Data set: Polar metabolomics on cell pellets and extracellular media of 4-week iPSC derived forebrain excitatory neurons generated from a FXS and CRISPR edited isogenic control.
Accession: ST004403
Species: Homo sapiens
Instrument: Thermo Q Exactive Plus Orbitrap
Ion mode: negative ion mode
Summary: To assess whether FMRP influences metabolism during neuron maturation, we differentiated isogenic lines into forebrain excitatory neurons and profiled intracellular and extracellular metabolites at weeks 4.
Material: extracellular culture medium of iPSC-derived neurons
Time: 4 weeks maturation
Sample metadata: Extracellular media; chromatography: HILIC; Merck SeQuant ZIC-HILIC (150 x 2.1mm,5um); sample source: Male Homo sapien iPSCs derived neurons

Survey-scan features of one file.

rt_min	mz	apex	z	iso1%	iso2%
7.46	287.043	2.6e5	-	-	-
7.46	102.018	1.6e5	-	-	-
7.46	215.009	1.1e5	-	-	-
7.46	216.945	1.1e5	-	-	-
7.49	129.055	8.2e5	1	7	-
7.49	191.019	7.2e5	-	-	-
7.49	286.049	3.9e5	-	-	-
7.49	116.034	2.3e5	-	-	-
7.49	88.003	2.0e5	-	-	-
7.49	163.039	1.7e5	-	-	-
7.49	99.007	1.3e5	-	-	-
7.49	134.048	1.2e5	-	-	-
7.49	475.111	2.8e5	1	19	-
7.49	381.085	1.8e5	1	15	-
7.49	474.114	1.5e5	-	-	-
7.51	117.018	5.2e5	-	-	-
7.51	119.034	3.4e5	-	-	-
7.51	192.066	2.6e5	-	-	-
7.51	105.018	2.5e5	-	-	-
7.52	370.141	4.1e5	-	-	-
7.54	131.035	1.0e6	-	-	-
7.54	136.051	8.4e5	-	-	-
7.54	197.807	8.1e5	-	-	-
7.54	118.040	6.8e5	-	-	-
7.54	195.810	6.3e5	-	-	-
7.54	93.008	4.2e5	-	-	-
7.54	199.804	4.1e5	-	-	-
7.54	111.055	3.2e5	-	-	-
7.54	119.024	2.2e5	-	-	-
7.54	164.835	2.1e5	-	-	-
7.54	188.057	2.0e5	-	-	-
7.54	228.089	2.0e5	-	-	-
7.54	214.073	2.0e5	-	-	-
7.54	158.046	1.6e5	-	-	-
7.54	137.046	1.3e5	-	-	-
7.54	169.833	1.3e5	-	-	-
7.54	155.035	1.2e5	-	-	-
7.54	229.084	1.1e5	-	-	-
7.54	159.030	1.1e5	-	-	-
7.54	176.046	1.1e5	-	-	-
7.54	201.801	1.1e5	-	-	-
7.56	115.039	3.6e5	-	-	-
7.58	239.030	2.8e5	-	-	-
7.58	143.070	1.9e5	-	-	-
7.58	345.080	1.1e5	1	7	-
7.61	203.053	2.8e5	-	-	-
7.61	172.035	1.6e5	-	-	-
7.66	281.073	2.5e5	1	15	-
7.66	322.112	1.8e5	1	16	-
7.66	244.067	1.7e5	-	-	-
7.68	215.032	1.0e6	1	8	34
7.68	176.009	7.6e5	-	-	-
7.68	317.050	1.6e5	1	6	41
7.68	369.121	1.2e5	-	-	-
7.68	422.114	1.2e5	-	-	-
7.68	259.079	1.2e5	-	-	-
7.70	118.045	5.8e5	-	-	-
7.70	307.120	4.1e5	-	-	-
7.70	178.006	2.4e5	-	-	-
7.70	299.118	1.8e5	-	-	-
7.70	265.148	1.7e5	-	-	-
7.71	400.132	6.8e5	1	16	2
7.73	193.065	5.5e5	-	-	-
7.73	378.137	2.9e5	1	22	11
7.73	275.065	2.4e5	1	13	5
7.73	158.043	2.4e5	-	-	-
7.73	541.174	1.6e5	1	20	5
7.73	222.024	1.6e5	-	-	-
7.75	245.095	5.9e5	-	-	-
7.75	237.091	4.0e5	-	-	-
7.75	355.106	2.9e5	1	13	-
7.75	211.075	2.9e5	-	-	-
7.75	203.028	1.8e5	-	-	-
7.75	114.018	1.7e5	-	-	-
7.75	309.119	1.6e5	1	18	-
7.75	140.071	1.6e5	-	-	-
7.75	519.178	1.4e5	-	-	-
7.75	269.014	1.4e5	-	-	-
7.75	244.099	1.3e5	-	-	-
7.75	237.109	1.3e5	-	-	-
7.75	412.088	1.2e5	-	-	-
7.75	306.100	1.1e5	-	-	-
7.75	329.139	1.1e5	1	11	-
7.76	460.168	1.6e5	1	18	-
7.78	119.047	3.3e5	-	-	-
7.78	173.082	3.3e5	-	-	-
7.78	292.085	2.3e5	1	18	-
7.78	200.094	2.1e5	-	-	-
7.78	75.027	1.3e5	-	-	-
7.78	160.062	1.3e5	-	-	-
7.80	133.051	1.1e6	-	-	-
7.80	90.008	1.0e6	-	-	-
7.80	163.062	9.3e5	-	-	-
7.80	92.024	9.2e5	-	-	-
7.80	159.067	9.1e5	-	-	-
7.80	175.062	8.8e5	-	-	-
7.80	76.969	8.2e5	-	-	-
7.80	147.067	7.8e5	-	-	-
7.80	123.055	7.5e5	-	-	-
7.80	162.066	7.5e5	-	-	-
7.80	186.078	7.4e5	-	-	-
7.80	150.066	7.3e5	-	-	-
7.80	93.008	7.2e5	-	-	-
7.80	137.035	6.7e5	-	-	-
7.80	124.050	6.7e5	-	-	-
7.80	119.024	6.1e5	-	-	-
7.80	172.062	5.9e5	-	-	-
7.80	160.051	5.9e5	-	-	-
7.80	187.062	5.8e5	-	-	-
7.80	144.056	5.8e5	-	-	-
7.80	189.077	5.6e5	-	-	-
7.80	173.046	5.5e5	-	-	-
7.80	149.046	5.4e5	-	-	-
7.80	198.078	5.2e5	-	-	-
7.80	133.040	5.0e5	-	-	-
7.80	146.071	4.9e5	-	-	-
7.80	146.035	4.9e5	-	-	-
7.80	108.019	4.7e5	-	-	-
7.80	177.077	4.7e5	-	-	-
7.80	116.024	4.6e5	-	-	-
7.80	202.073	4.6e5	-	-	-
7.80	118.053	4.3e5	-	-	-
7.80	164.046	4.1e5	-	-	-
7.80	214.073	3.6e5	-	-	-
7.80	190.073	3.6e5	-	-	-
7.80	183.067	3.6e5	-	-	-
7.80	135.055	3.5e5	-	-	-
7.80	210.078	3.5e5	-	-	-
7.80	158.046	3.5e5	-	-	-
7.80	89.013	3.4e5	-	-	-
7.80	174.066	3.4e5	-	-	-
7.80	123.019	3.3e5	-	-	-
7.80	201.078	3.3e5	-	-	-
7.80	228.089	3.2e5	-	-	-
7.80	152.046	3.1e5	-	-	-
7.80	213.089	3.1e5	-	-	-
7.80	225.089	3.0e5	-	-	-
7.80	185.082	3.0e5	-	-	-
7.80	184.062	2.9e5	-	-	-
7.80	150.030	2.9e5	-	-	-
7.80	159.030	2.8e5	-	-	-
7.80	156.056	2.8e5	-	-	-
7.80	134.071	2.7e5	-	-	-
7.80	205.072	2.7e5	-	-	-
7.80	166.061	2.7e5	-	-	-
7.80	120.019	2.7e5	-	-	-
7.80	96.055	2.6e5	-	-	-
7.80	119.060	2.6e5	-	-	-
7.80	138.030	2.6e5	-	-	-
7.80	142.040	2.5e5	-	-	-
7.80	188.057	2.5e5	-	-	-
7.80	178.061	2.4e5	-	-	-
7.80	191.093	2.4e5	-	-	-
7.80	212.094	2.3e5	-	-	-
7.80	151.050	2.3e5	-	-	-
7.80	230.104	2.2e5	-	-	-
7.80	135.019	2.2e5	-	-	-
7.80	147.029	2.2e5	-	-	-
7.80	174.078	2.1e5	-	-	-
7.80	199.062	2.0e5	-	-	-
7.80	196.062	2.0e5	-	-	-
7.80	162.078	1.9e5	-	-	-
7.80	149.035	1.9e5	-	-	-
7.80	243.100	1.9e5	-	-	-
7.80	226.073	1.8e5	-	-	-
7.80	115.029	1.8e5	-	-	-
7.80	193.072	1.8e5	-	-	-
7.80	203.093	1.8e5	-	-	-
7.80	176.082	1.8e5	-	-	-
7.80	185.046	1.7e5	-	-	-
7.80	164.082	1.7e5	-	-	-
7.80	151.062	1.7e5	-	-	-
7.80	180.077	1.7e5	-	-	-
7.80	242.104	1.7e5	-	-	-
7.80	255.100	1.6e5	-	-	-
7.80	232.084	1.6e5	-	-	-
7.80	223.073	1.6e5	-	-	-
7.80	177.041	1.6e5	-	-	-
7.80	240.089	1.6e5	-	-	-
7.80	188.093	1.6e5	-	-	-
7.80	241.084	1.5e5	-	-	-
7.80	229.084	1.4e5	-	-	-
7.80	244.084	1.4e5	-	-	-
7.80	176.057	1.4e5	-	-	-
7.80	239.105	1.3e5	-	-	-
7.80	267.100	1.3e5	-	-	-
7.80	257.116	1.3e5	-	-	-
7.80	139.984	1.2e5	-	-	-
7.80	224.094	1.2e5	-	-	-
7.80	246.099	1.2e5	-	-	-
7.80	230.068	1.2e5	-	-	-
7.80	218.104	1.2e5	-	-	-
7.80	96.044	1.2e5	-	-	-
7.80	258.100	1.1e5	-	-	-
7.82	271.091	1.9e5	-	-	-
7.82	312.130	1.4e5	-	-	-
7.83	436.143	1.2e5	1	14	-
7.85	154.054	3.5e5	-	-	-
7.85	336.142	3.2e5	1	10	-
7.85	154.070	1.8e5	-	-	-
7.85	103.998	1.3e5	-	-	-
7.85	212.020	1.2e5	-	-	-
7.87	110.071	6.3e5	-	-	-
7.87	160.081	3.8e5	-	-	-
7.87	239.040	2.5e5	-	-	-
7.87	328.028	2.0e5	-	-	-
7.89	93.044	1.0e6	-	-	-
7.89	76.969	9.0e5	-	-	-
7.89	171.006	6.9e5	-	-	-
7.89	131.035	6.6e5	-	-	-
7.89	155.058	6.5e5	-	-	-
7.89	318.096	3.3e5	1	10	-
7.92	93.033	5.0e5	-	-	-
7.92	309.132	3.3e5	-	-	-
7.92	411.165	2.0e5	1	16	-
7.92	256.096	1.8e5	1	4	-
7.94	176.043	8.5e5	-	-	-
7.94	110.071	6.7e5	-	-	-
7.94	154.055	3.6e5	-	-	-
7.94	366.049	2.5e5	-	-	-
7.94	154.123	1.4e5	-	-	-
7.94	197.022	1.3e5	-	-	-
7.97	122.035	1.1e6	-	-	-
7.97	365.052	1.1e6	-	-	-
7.97	92.024	1.0e6	-	-	-
7.97	150.066	6.9e5	-	-	-
7.97	131.090	6.7e5	-	-	-
7.97	137.035	6.6e5	-	-	-
7.97	108.019	6.3e5	-	-	-
7.97	107.024	6.1e5	-	-	-
7.97	110.035	5.2e5	-	-	-
7.97	367.047	4.0e5	1	16	20
7.97	108.055	3.6e5	-	-	-
7.97	94.003	3.0e5	-	-	-
7.97	152.046	2.8e5	-	-	-
7.97	123.019	2.6e5	-	-	-
7.97	138.030	2.3e5	-	-	-
7.97	160.062	2.1e5	-	-	-
7.97	178.061	2.1e5	-	-	-
7.97	216.036	1.8e5	-	-	-
7.97	353.096	1.7e5	1	6	-
7.97	132.019	1.7e5	-	-	-
7.97	171.102	1.7e5	-	-	-
7.97	140.046	1.7e5	-	-	-
7.97	104.024	1.5e5	-	-	-
7.97	137.046	1.5e5	-	-	-
7.97	151.062	1.4e5	-	-	-
7.97	239.140	1.2e5	-	-	-
7.99	172.957	4.1e5	-	-	-
7.99	138.066	3.2e5	-	-	-
7.99	164.046	2.8e5	-	-	-
7.99	166.061	2.2e5	-	-	-
7.99	164.082	1.6e5	-	-	-
7.99	154.946	1.4e5	-	-	-
8.01	148.051	1.1e6	1	8	-
8.01	157.051	1.0e6	-	-	-
8.01	130.040	9.8e5	-	-	-
8.01	134.035	9.8e5	-	-	-
8.01	120.056	9.7e5	-	-	-
8.01	121.051	9.4e5	-	-	-
8.01	171.067	9.1e5	-	-	-
8.01	163.062	9.0e5	-	-	-
8.01	133.051	7.4e5	-	-	-
8.01	159.067	6.7e5	-	-	-
8.01	186.078	6.3e5	-	-	-
8.01	147.067	6.1e5	-	-	-
8.01	175.062	6.1e5	-	-	-
8.01	162.066	5.2e5	-	-	-
8.01	189.077	4.9e5	-	-	-
8.01	187.062	4.4e5	-	-	-
8.01	144.056	4.3e5	-	-	-
8.01	202.072	4.2e5	-	-	-
8.01	198.078	4.2e5	-	-	-
8.01	149.046	4.1e5	-	-	-
8.01	173.046	3.9e5	-	-	-
8.01	177.077	3.7e5	-	-	-
8.01	172.062	3.7e5	-	-	-
8.01	160.051	3.6e5	-	-	-
8.01	116.024	3.3e5	-	-	-
8.01	173.082	3.2e5	-	-	-
8.01	146.071	3.1e5	-	-	-
8.01	213.089	3.0e5	-	-	-
8.01	146.035	3.0e5	-	-	-
8.01	119.024	2.9e5	-	-	-
8.01	133.040	2.8e5	-	-	-
8.01	210.078	2.7e5	-	-	-
8.01	184.062	2.7e5	-	-	-
8.01	201.078	2.7e5	-	-	-
8.01	190.073	2.6e5	-	-	-
8.01	214.073	2.5e5	-	-	-
8.01	158.046	2.5e5	-	-	-
8.01	135.055	2.2e5	-	-	-
8.01	183.067	2.2e5	-	-	-
8.01	174.066	2.1e5	-	-	-
8.01	150.030	2.1e5	-	-	-
8.01	212.094	2.1e5	-	-	-
8.01	161.082	2.1e5	-	-	-
8.01	200.094	2.0e5	-	-	-
8.01	225.089	2.0e5	-	-	-
8.01	188.057	1.9e5	-	-	-
8.01	119.060	1.9e5	-	-	-
8.01	174.078	1.8e5	-	-	-
8.01	196.062	1.7e5	-	-	-
8.01	142.040	1.7e5	-	-	-
8.01	169.051	1.6e5	-	-	-
8.01	199.062	1.6e5	-	-	-
8.01	203.093	1.6e5	-	-	-
8.01	89.013	1.6e5	-	-	-
8.01	165.077	1.5e5	-	-	-
8.01	230.104	1.5e5	-	-	-
8.01	159.030	1.4e5	-	-	-
8.01	158.071	1.4e5	-	-	-
8.01	177.041	1.3e5	-	-	-
8.01	200.057	1.3e5	-	-	-
8.01	191.093	1.3e5	-	-	-
8.01	172.051	1.3e5	-	-	-
8.01	185.046	1.2e5	-	-	-
8.01	158.035	1.2e5	-	-	-
8.01	176.056	1.2e5	-	-	-
8.01	162.030	1.2e5	-	-	-
8.01	115.029	1.2e5	-	-	-
8.01	155.035	1.1e5	-	-	-
8.04	227.992	1.8e5	-	-	-
8.04	346.056	1.1e5	1	19	-
8.06	344.095	1.3e5	1	6	-
8.06	207.036	1.1e5	-	-	-
8.07	370.087	2.3e5	-	-	-
8.08	122.035	1.0e6	-	-	-
8.08	136.051	1.0e6	-	-	-
8.08	87.044	9.7e5	-	-	-
8.08	81.044	8.0e5	-	-	-
8.08	93.008	5.0e5	-	-	-
8.08	75.007	4.8e5	-	-	-
8.08	125.035	4.2e5	-	-	-
8.08	147.065	3.6e5	-	-	-
8.08	165.018	3.1e5	-	-	-
8.08	163.024	2.4e5	-	-	-
8.08	72.992	2.3e5	-	-	-
8.08	225.089	1.6e5	-	-	-
8.08	135.019	1.2e5	-	-	-
8.08	230.104	1.2e5	-	-	-
8.08	229.084	1.1e5	-	-	-
8.11	327.141	1.9e5	-	-	-
8.11	154.055	1.8e5	-	-	-
8.13	167.043	7.4e5	-	-	-
8.13	175.024	6.6e5	-	-	-
8.13	121.028	5.2e5	-	-	-
8.13	361.087	3.6e5	-	-	-
8.13	297.009	3.2e5	-	-	-
8.13	103.002	3.2e5	-	-	-
8.13	292.059	2.4e5	1	10	-
8.13	323.117	1.8e5	1	14	-
8.13	157.013	1.7e5	-	-	-
8.13	374.987	1.7e5	1	8	-
8.13	133.065	1.5e5	-	-	-
8.13	490.165	1.4e5	-	-	-
8.13	71.012	1.4e5	-	-	-
8.13	335.095	1.4e5	1	9	-
8.13	212.075	1.2e5	-	-	-
8.13	301.059	1.1e5	1	6	-
8.14	481.165	3.1e5	1	21	8
8.14	383.100	2.7e5	1	28	3
8.16	146.058	3.1e5	-	-	-
8.16	319.027	2.4e5	-	-	-
8.16	329.087	1.4e5	1	7	7
8.18	101.071	1.8e5	-	-	-
8.21	466.124	6.4e5	1	19	5
8.21	444.247	1.2e5	1	21	-
8.23	145.067	1.9e5	-	-	-
8.23	535.152	5.7e5	1	24	5
8.27	299.097	3.8e5	1	13	-
8.27	509.161	2.0e5	1	20	5
8.30	131.035	9.1e5	-	-	-
8.30	148.051	9.0e5	-	-	-
8.30	122.035	8.3e5	-	-	-
8.30	92.024	7.9e5	-	-	-
8.30	134.035	7.8e5	-	-	-
8.30	136.051	7.7e5	1	5	-
8.30	113.034	6.7e5	-	-	-
8.30	120.056	6.6e5	-	-	-
8.30	157.051	6.3e5	-	-	-
8.30	163.062	6.2e5	-	-	-
8.30	121.051	5.9e5	-	-	-
8.30	171.067	5.5e5	-	-	-
8.30	150.066	5.3e5	-	-	-
8.30	159.067	5.2e5	-	-	-
8.30	107.024	5.1e5	-	-	-
8.30	114.018	5.0e5	-	-	-
8.30	90.008	4.6e5	-	-	-
8.30	108.019	4.5e5	-	-	-
8.30	107.043	4.3e5	-	-	-
8.30	175.062	4.2e5	-	-	-
8.30	110.035	4.2e5	-	-	-
8.30	186.078	3.8e5	-	-	-
8.30	111.019	3.8e5	-	-	-
8.30	147.067	3.4e5	-	-	-
8.30	93.008	3.4e5	-	-	-
8.30	379.083	3.2e5	1	19	-
8.30	144.056	2.9e5	-	-	-
8.30	149.046	2.9e5	-	-	-
